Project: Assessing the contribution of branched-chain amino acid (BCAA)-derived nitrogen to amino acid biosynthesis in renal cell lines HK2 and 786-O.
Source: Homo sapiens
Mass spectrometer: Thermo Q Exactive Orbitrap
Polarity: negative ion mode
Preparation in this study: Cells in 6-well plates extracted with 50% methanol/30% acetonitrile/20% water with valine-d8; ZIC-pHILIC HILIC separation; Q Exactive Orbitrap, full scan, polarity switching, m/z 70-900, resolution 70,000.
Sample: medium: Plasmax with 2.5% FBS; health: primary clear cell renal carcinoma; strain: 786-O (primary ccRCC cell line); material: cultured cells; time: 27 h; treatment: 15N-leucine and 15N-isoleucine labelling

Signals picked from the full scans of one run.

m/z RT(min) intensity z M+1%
206.949 4.84 1.0e5 - -
137.035 4.84 6.6e4 - -
273.882 4.84 5.8e4 - -
121.050 4.84 4.6e4 - -
116.928 4.88 5.3e5 - -
130.087 4.90 5.2e5 - -
129.092 4.92 6.3e5 - -
103.999 4.94 3.7e5 - -
116.928 4.96 4.9e5 - -
103.999 5.01 4.3e5 - -
85.029 5.01 3.2e5 - -
125.900 5.01 2.9e5 - -
205.832 5.01 2.2e5 - -
215.023 5.03 9.2e4 - -
151.026 5.05 2.7e5 - -
204.079 5.05 7.1e4 - -
203.053 5.05 4.6e4 - -
138.019 5.07 5.8e5 - -
283.078 5.07 1.3e5 - -
513.110 5.07 7.3e4 - -
579.081 5.07 7.1e4 - -
277.144 5.07 5.9e4 - -
377.047 5.09 1.7e5 1 21
371.021 5.09 1.7e5 - -
219.186 5.09 9.9e4 - -
414.170 5.09 4.8e4 - -
225.064 5.11 8.5e5 1 11
265.056 5.11 2.6e5 1 15
331.028 5.11 2.2e5 - -
429.153 5.11 1.9e5 1 23
93.001 5.11 1.7e5 - -
288.060 5.11 1.7e5 - -
116.050 5.11 1.4e5 - -
170.082 5.11 1.0e5 - -
473.117 5.11 1.0e5 1 28
451.135 5.11 9.1e4 1 28
129.092 5.14 6.2e5 - -
85.029 5.14 3.0e5 - -
168.050 5.14 8.4e4 - -
122.033 5.14 7.6e4 - -
